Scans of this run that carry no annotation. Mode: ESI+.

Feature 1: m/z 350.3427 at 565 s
350.342 100
189.169 17
137.096 16
107.086 15
228.050 15
321.304 15
90.976 15
226.949 15
158.836 13
322.320 13
97.103 12
241.238 12
291.165 12
312.098 12

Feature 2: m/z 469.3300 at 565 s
469.324 100
329.176 36
466.539 34
200.951 33
331.233 29
129.988 26
158.962 26
467.182 25
467.367 25
171.004 24
385.161 24
241.918 23
242.199 23
329.028 21

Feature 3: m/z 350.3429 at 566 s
350.344 100
249.880 33
175.170 29
197.171 28
321.309 28
247.217 27
128.038 26
158.969 25
224.207 23
348.322 22
210.971 22
344.753 20
189.161 20
303.306 19

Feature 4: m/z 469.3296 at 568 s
469.332 100
329.171 40
132.989 35
467.526 35
467.539 34
430.923 33
128.952 28
423.221 28
336.926 27
376.321 27
289.163 24
349.122 24
466.534 24
354.797 23

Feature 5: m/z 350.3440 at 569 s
350.341 100
226.947 20
133.104 19
90.976 19
117.059 18
240.226 18
151.114 18
303.310 17
168.938 16
217.073 16
105.070 15
123.116 14
321.311 14
193.154 13

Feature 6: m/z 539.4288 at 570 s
539.425 100
268.256 73
271.988 73
537.251 73
338.955 71
537.583 71
431.378 70
204.073 69
226.949 69
406.331 66
249.129 63
509.327 63
404.926 59
297.289 58

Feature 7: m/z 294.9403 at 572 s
226.952 100
90.976 74
158.964 73
281.800 11
293.199 10
226.877 10
235.136 9
156.986 8
159.988 8
206.918 8
157.987 8
177.184 8
286.965 7
236.241 7

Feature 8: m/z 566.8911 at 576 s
226.952 100
362.927 53
430.916 51
158.962 23
362.973 23
565.374 18
362.102 17
301.215 16
264.268 16
547.469 16
564.307 15
292.093 14
90.978 14
563.438 13

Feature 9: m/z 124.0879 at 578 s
124.088 100
105.955 63
106.954 28

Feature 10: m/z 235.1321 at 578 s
235.129 100
212.013 28
189.878 8
190.902 3

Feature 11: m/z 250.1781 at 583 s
250.177 100
188.800 44
122.098 42
185.115 30
233.112 28
202.029 26
229.118 5

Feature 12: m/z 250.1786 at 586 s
250.176 100
241.198 24
135.055 20
153.175 14
162.164 13

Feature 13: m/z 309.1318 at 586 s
309.131 100
212.793 47
198.994 40
198.021 33
224.115 32
153.133 30
184.985 30
151.878 29
268.258 25

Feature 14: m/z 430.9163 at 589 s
226.951 100
158.964 82
90.976 23
429.323 18
428.247 16
156.989 15
226.904 14
227.954 13
362.934 13
338.149 12
338.332 12
296.990 12
365.138 12
311.289 10

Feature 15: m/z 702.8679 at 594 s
226.953 100
430.912 48
362.926 37
566.894 19
498.899 19
158.967 16
699.486 13
294.938 11
702.878 11
431.920 9
408.266 9
686.182 9
699.274 9
253.081 8

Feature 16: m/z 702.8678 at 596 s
226.950 100
430.913 46
158.966 25
566.882 17
362.926 16
498.912 14
699.488 12
227.956 11
431.915 11
294.944 9
294.978 8
589.363 7
700.439 7
499.353 7

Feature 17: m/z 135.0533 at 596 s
135.054 100
117.978 97

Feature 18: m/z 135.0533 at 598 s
135.052 100
118.402 22

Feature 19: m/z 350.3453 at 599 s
350.348 100
304.343 25
107.076 24
334.332 24
321.323 22
95.081 22
143.123 21
307.303 19
315.293 19
244.878 16
303.315 16
224.208 15
216.921 14
142.118 13

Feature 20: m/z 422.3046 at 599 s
288.924 100
90.977 79
420.304 71
300.883 50
346.303 42
220.926 41
335.817 40
257.898 38
356.917 36
394.776 36
250.944 35
310.915 33
197.820 32
329.253 32

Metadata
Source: Homo sapiens
Mass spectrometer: maXis
Study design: Skin molecules were sampled by swabbing the hands of volunteers and their mobile phones to test whether traces of a person can be detected on objects. Runs cover several hand samples per volunteer plus one phone sample.
Sample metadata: material: hand skin swab; method: C18 reverse phase, ESI positive, maXis; extract: ethanol-water (1:1); clinical group: healthy
Project: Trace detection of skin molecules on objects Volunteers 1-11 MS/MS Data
